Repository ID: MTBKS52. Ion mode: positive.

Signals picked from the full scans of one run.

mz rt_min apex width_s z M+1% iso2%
487.024 4.30 7.1e0 3 - - -
651.076 4.30 4.6e1 3 - - -
529.048 4.30 3.9e1 4 - - -
283.157 4.30 1.0e1 4 - - -
593.144 4.30 8.1e0 4 - - -
619.127 4.31 3.3e1 4 - - -
695.082 4.31 7.1e0 3 - - -
115.968 4.33 1.7e1 5 - - -
158.000 4.34 2.6e1 13 - - -
117.936 4.34 1.0e1 6 - - -
111.020 4.35 4.6e1 10 - - -
102.012 4.35 1.7e1 15 - - -
354.081 4.35 6.1e0 3 - - -
111.985 4.36 2.2e1 6 - - -
112.018 4.37 1.4e1 5 - - -
158.004 4.38 3.1e1 6 - - -
169.983 4.38 1.4e1 3 - - -
202.087 4.39 6.6e0 5 - - -
379.063 4.39 6.1e0 3 - - -
114.970 4.40 1.3e1 5 - - -
105.033 4.41 2.1e1 4 - - -
147.044 4.41 1.8e1 2 - - -
115.971 4.41 1.5e1 6 - - -
110.016 4.41 1.2e1 3 - - -
810.098 4.41 3.7e1 3 - - -
130.007 4.41 1.2e1 11 - - -
225.153 4.41 1.0e1 5 - - -
341.044 4.42 1.5e1 3 - - -
771.196 4.43 3.6e1 3 - - -
787.553 4.43 7.1e0 3 - - -
744.096 4.43 6.1e0 4 - - -
1303.264 4.44 4.5e1 3 1 66 -
840.127 4.44 2.7e1 4 - - -
809.202 4.44 7.1e0 5 - - -
677.061 4.45 9.1e0 4 - - -
159.958 4.46 8.1e0 4 - - -
576.122 4.46 6.4e0 4 - - -
578.155 4.46 5.1e0 4 - - -
171.995 4.46 1.1e1 7 - - -
111.020 4.47 4.4e1 19 - - -
112.014 4.47 1.8e1 4 - - -
115.963 4.48 1.5e1 6 - - -
153.957 4.48 5.1e0 4 - - -
468.234 4.49 3.0e1 2 - - -
102.091 4.49 7.1e0 12 - - -
186.958 4.50 3.9e1 9 - - -
483.244 4.52 2.8e1 4 - - -
802.203 4.52 1.1e1 3 - - -
158.003 4.53 2.6e1 5 - - -
801.214 4.53 2.0e1 3 - - -
114.973 4.53 1.1e1 3 - - -
156.970 4.53 9.3e0 6 - - -
715.140 4.54 4.5e1 3 1 25 -
777.071 4.55 1.4e1 4 - - -
686.135 4.55 1.3e1 3 - - -
111.983 4.56 1.8e1 12 - - -
565.160 4.56 1.5e1 4 - - -
130.009 4.57 1.4e1 5 - - -
145.928 4.57 1.4e1 8 - - -
142.971 4.58 7.1e0 6 - - -
102.091 4.58 7.1e0 12 - - -
757.181 4.59 4.5e1 5 - - -
158.005 4.59 2.6e1 6 - - -
115.968 4.59 1.6e1 14 - - -
143.954 4.59 1.1e1 3 - - -
110.017 4.61 1.6e1 8 - - -
159.963 4.61 1.4e1 6 - - -
114.971 4.61 1.3e1 13 - - -
117.938 4.61 1.2e1 4 - - -
112.019 4.62 1.7e1 4 - - -
461.766 4.63 1.7e1 4 - - -
171.992 4.63 1.2e1 4 - - -
481.218 4.64 1.7e1 4 - - -
102.017 4.64 1.2e1 6 - - -
500.270 4.64 7.1e0 5 - - -
767.161 4.65 7.1e0 4 - - -
595.173 4.66 4.1e1 6 - - -
193.090 4.66 1.4e1 3 - - -
154.996 4.66 1.1e1 3 - - -
669.160 4.67 3.2e1 4 - - -
154.964 4.67 8.3e0 8 - - -
141.961 4.68 4.5e1 24 - - -
137.059 4.68 1.8e1 4 - - -
102.013 4.68 1.1e1 3 - - -
111.517 4.68 7.1e0 4 - - -
593.148 4.68 1.5e1 4 - - -
130.013 4.68 1.4e1 4 - - -
100.508 4.68 1.0e1 20 - - -
111.980 4.69 1.8e1 7 - - -
159.966 4.70 1.3e1 3 - - -
112.954 4.70 1.1e1 4 - - -
139.020 4.70 5.6e0 5 - - -
143.039 4.71 7.1e0 14 - - -
111.521 4.73 9.1e0 3 - - -
736.896 4.74 8.1e0 4 - - -
159.961 4.75 1.1e1 7 - - -
141.962 4.76 4.2e1 4 - - -
735.899 4.76 9.1e0 2 - - -
130.010 4.77 1.4e1 13 - - -
236.935 4.77 1.0e1 4 - - -
102.092 4.79 6.1e0 3 - - -
321.065 4.79 4.6e1 3 - - -
111.987 4.81 2.3e1 2 - - -
112.959 4.81 1.2e1 7 - - -
111.519 4.81 8.1e0 2 - - -
110.019 4.82 1.9e1 4 - - -
139.029 4.82 1.0e1 3 - - -
503.191 4.82 6.1e0 5 - - -
393.214 4.82 6.1e0 4 - - -
156.987 4.82 5.1e0 5 - - -
186.960 4.83 3.7e1 10 - - -
141.958 4.83 3.5e1 3 - - -
184.980 4.84 9.1e0 5 - - -
102.009 4.85 1.0e1 3 - - -
833.223 4.85 9.9e0 4 - - -
933.235 4.85 6.1e0 3 - - -
165.055 4.86 2.7e1 3 - - -
148.054 4.87 1.0e1 3 - - -
765.174 4.87 7.1e0 5 - - -
809.131 4.88 2.3e1 4 2 75 -
871.169 4.88 9.1e0 4 - - -
797.658 4.89 3.5e1 4 - - -
649.089 4.89 3.5e1 4 - - -
763.179 4.89 2.6e1 4 - - -
158.006 4.89 2.5e1 14 - - -
169.977 4.89 1.8e1 3 - - -
793.174 4.90 4.4e1 4 - - -
413.064 4.90 4.3e1 5 - - -
650.075 4.90 1.0e1 3 - - -
648.070 4.90 3.8e1 5 - - -
811.117 4.90 1.5e1 3 - - -
509.128 4.92 2.3e1 3 - - -
595.173 4.93 2.6e1 6 - - -
158.001 4.94 2.7e1 17 - - -
110.017 4.94 1.5e1 5 - - -
112.017 4.96 2.4e1 12 - - -
577.160 4.96 2.1e1 6 - - -
111.019 4.96 4.6e1 14 - - -
169.979 4.96 1.6e1 6 - - -
186.956 4.97 3.9e1 6 - - -
102.089 4.97 5.1e0 6 - - -
159.967 4.99 1.6e1 6 - - -
111.982 5.02 2.2e1 17 - - -
158.006 5.03 3.1e1 5 - - -
114.973 5.04 1.4e1 7 - - -
142.960 5.05 5.1e0 5 - - -
186.961 5.06 4.0e1 7 - - -
100.504 5.06 9.1e0 4 - - -
655.180 5.07 3.1e1 2 - - -
154.997 5.07 1.7e1 6 - - -
110.019 5.08 1.7e1 12 - - -
102.017 5.08 1.4e1 9 - - -
303.890 5.10 9.1e0 5 - - -
139.025 5.11 8.1e0 5 - - -
130.007 5.12 1.6e1 12 - - -
112.962 5.12 1.2e1 5 - - -
594.271 5.12 1.3e1 5 - - -
111.518 5.12 7.1e0 7 - - -
744.195 5.14 2.7e1 4 - - -
133.104 5.14 1.4e1 3 - - -
115.965 5.15 2.1e1 20 - - -
317.032 5.15 1.8e1 4 - - -
169.980 5.17 1.7e1 9 - - -
186.958 5.17 3.8e1 5 - - -
143.958 5.17 9.1e0 3 - - -
588.323 5.18 2.2e1 2 - - -
145.930 5.18 1.5e1 3 - - -
114.966 5.18 1.2e1 4 - - -
139.986 5.18 1.0e1 3 - - -
139.028 5.18 5.7e0 4 - - -
111.985 5.19 2.1e1 4 - - -
159.969 5.19 1.4e1 5 - - -
100.508 5.19 1.0e1 3 - - -
799.165 5.20 2.4e1 3 - - -
116.974 5.20 6.1e0 6 - - -
112.015 5.22 2.9e1 5 - - -
139.988 5.23 1.2e1 3 - - -
209.161 5.23 2.5e1 4 - - -
110.020 5.25 1.5e1 6 - - -
220.173 5.25 1.4e1 4 - - -
145.927 5.26 1.1e1 3 - - -
143.036 5.26 7.1e0 9 - - -
105.036 5.27 2.1e1 3 - - -
123.042 5.27 1.0e1 2 - - -
154.990 5.28 1.6e1 4 - - -
892.172 5.28 1.5e1 3 - - -
861.175 5.28 2.5e1 5 - - -
112.517 5.28 7.1e0 6 - - -
636.047 5.30 1.5e1 3 - - -
114.969 5.30 1.5e1 11 - - -
605.083 5.30 1.4e1 3 - - -
509.128 5.30 1.0e1 4 - - -
496.133 5.31 3.2e1 3 - - -
111.989 5.31 2.0e1 5 - - -
633.089 5.32 2.5e1 4 - - -
593.044 5.32 1.7e1 4 - - -
829.167 5.33 4.6e1 4 - - -
156.961 5.33 9.4e0 6 - - -
464.120 5.34 3.2e1 5 - - -
111.984 5.34 2.4e1 4 - - -
